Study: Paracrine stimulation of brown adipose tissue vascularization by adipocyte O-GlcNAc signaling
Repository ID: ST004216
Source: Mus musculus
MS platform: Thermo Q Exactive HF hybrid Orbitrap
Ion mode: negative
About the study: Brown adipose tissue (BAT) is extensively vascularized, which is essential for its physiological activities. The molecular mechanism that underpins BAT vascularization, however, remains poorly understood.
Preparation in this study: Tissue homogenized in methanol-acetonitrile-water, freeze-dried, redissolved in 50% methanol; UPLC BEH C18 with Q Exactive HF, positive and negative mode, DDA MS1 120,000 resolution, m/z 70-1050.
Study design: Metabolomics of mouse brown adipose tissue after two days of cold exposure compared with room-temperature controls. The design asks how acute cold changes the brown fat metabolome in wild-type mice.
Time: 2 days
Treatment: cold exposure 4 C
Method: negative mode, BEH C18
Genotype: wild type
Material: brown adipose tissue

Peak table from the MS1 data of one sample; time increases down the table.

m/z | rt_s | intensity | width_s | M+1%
624.3529 | 589 | 4.0e4 | 3 | -
688.3488 | 589 | 3.7e4 | 3 | -
254.2200 | 589 | 3.4e4 | 3 | -
113.0714 | 589 | 2.1e4 | 4 | -
167.9749 | 589 | 1.4e4 | 6 | -
594.2814 | 589 | 9.3e4 | 3 | 32
129.9758 | 589 | 6.0e4 | 7 | -
480.2727 | 589 | 5.9e4 | 3 | -
655.4222 | 589 | 5.2e4 | 3 | 32
520.3037 | 589 | 5.0e4 | 3 | -
503.3161 | 589 | 2.9e4 | 6 | -
521.2685 | 589 | 2.5e4 | 4 | -
146.9661 | 589 | 2.3e4 | 4 | -
588.2534 | 589 | 1.9e4 | 4 | -
416.2806 | 590 | 2.4e5 | 3 | 42
115.9207 | 590 | 1.3e5 | 8 | -
467.3565 | 590 | 1.0e5 | 4 | 30
580.3260 | 590 | 6.3e4 | 3 | -
102.9568 | 590 | 5.2e4 | 4 | -
467.2774 | 590 | 4.3e4 | 5 | -
104.9539 | 590 | 1.6e4 | 3 | -
585.3045 | 590 | 3.0e5 | 2 | 28
219.9840 | 590 | 2.9e5 | 4 | -
265.1475 | 590 | 2.4e5 | 3 | 14
353.2155 | 590 | 2.1e5 | 6 | 20
204.9731 | 590 | 1.6e5 | 4 | -
507.4412 | 590 | 1.4e5 | 3 | 32
252.9437 | 590 | 1.3e5 | 3 | -
353.1425 | 590 | 1.2e5 | 3 | -
358.2518 | 590 | 1.2e5 | 2 | -
248.9604 | 590 | 1.2e5 | 4 | -
392.2807 | 590 | 1.1e5 | 2 | 33
180.9731 | 590 | 9.8e4 | 4 | -
130.9442 | 590 | 9.1e4 | 5 | -
221.9811 | 590 | 8.8e4 | 3 | -
186.1136 | 590 | 8.7e4 | 12 | -
174.9561 | 590 | 8.6e4 | 7 | -
623.3214 | 590 | 7.7e4 | 3 | 29
435.2515 | 590 | 5.8e4 | 3 | -
316.9479 | 590 | 5.5e4 | 3 | -
584.3204 | 590 | 5.3e4 | 2 | -
253.4914 | 590 | 5.3e4 | 4 | -
529.4229 | 590 | 5.3e4 | 2 | -
206.9703 | 590 | 5.2e4 | 3 | -
407.1873 | 590 | 4.7e4 | 5 | 32
101.9338 | 590 | 4.5e4 | 4 | -
898.5822 | 590 | 4.5e4 | 4 | 50
440.1509 | 590 | 4.2e4 | 3 | -
201.1133 | 590 | 4.2e4 | 9 | -
393.1716 | 590 | 3.9e4 | 4 | -
343.9948 | 590 | 3.4e4 | 3 | -
715.5132 | 590 | 3.4e4 | 8 | -
158.9786 | 590 | 3.3e4 | 3 | -
814.5030 | 590 | 3.0e4 | 4 | -
144.9235 | 590 | 2.9e4 | 11 | -
337.2055 | 590 | 2.8e4 | 3 | -
421.1869 | 590 | 2.7e4 | 6 | -
309.1742 | 590 | 2.3e4 | 3 | -
183.0101 | 590 | 2.2e4 | 3 | -
180.0337 | 590 | 2.2e4 | 4 | -
215.0098 | 590 | 2.2e4 | 93 | -
94.9808 | 590 | 2.1e4 | 2 | -
369.2413 | 590 | 2.1e4 | 3 | -
305.2308 | 590 | 2.1e4 | 2 | -
270.2072 | 590 | 2.0e4 | 4 | -
405.2678 | 590 | 2.0e4 | 3 | -
81.2975 | 590 | 1.9e4 | 2 | -
896.5657 | 590 | 1.9e4 | 4 | -
403.2640 | 590 | 1.9e4 | 3 | -
99.9258 | 590 | 1.9e4 | 4 | -
180.9852 | 590 | 1.8e4 | 4 | -
966.5688 | 590 | 1.6e4 | 4 | -
98.9392 | 590 | 1.6e4 | 8 | -
233.0067 | 590 | 1.5e4 | 6 | -
128.9597 | 590 | 1.5e4 | 4 | -
151.0402 | 590 | 1.4e4 | 8 | -
189.0769 | 590 | 1.2e4 | 6 | -
167.0350 | 590 | 1.2e4 | 4 | -
746.5143 | 591 | 2.9e5 | 13 | 54
297.2433 | 591 | 2.7e5 | 3 | 19
426.3223 | 591 | 2.4e5 | 3 | 27
389.1919 | 591 | 1.5e5 | 3 | 19
321.2195 | 591 | 1.2e5 | 2 | -
388.1716 | 591 | 1.2e5 | 2 | -
381.2468 | 591 | 1.0e5 | 6 | 25
511.2824 | 591 | 6.8e4 | 2 | -
548.2980 | 591 | 6.4e4 | 3 | -
457.1793 | 591 | 5.4e4 | 3 | -
367.2438 | 591 | 4.6e4 | 4 | -
229.1444 | 591 | 4.4e4 | 5 | -
233.0469 | 591 | 4.1e4 | 15 | -
767.5457 | 591 | 4.0e4 | 4 | -
870.5515 | 591 | 4.0e4 | 9 | 64
360.2488 | 591 | 3.9e4 | 2 | -
379.1560 | 591 | 3.5e4 | 4 | -
771.5216 | 591 | 3.5e4 | 3 | -
666.3632 | 591 | 3.2e4 | 2 | -
171.0664 | 591 | 3.1e4 | 39 | -
97.0118 | 591 | 3.0e4 | 3 | -
225.0615 | 591 | 2.7e4 | 17 | -
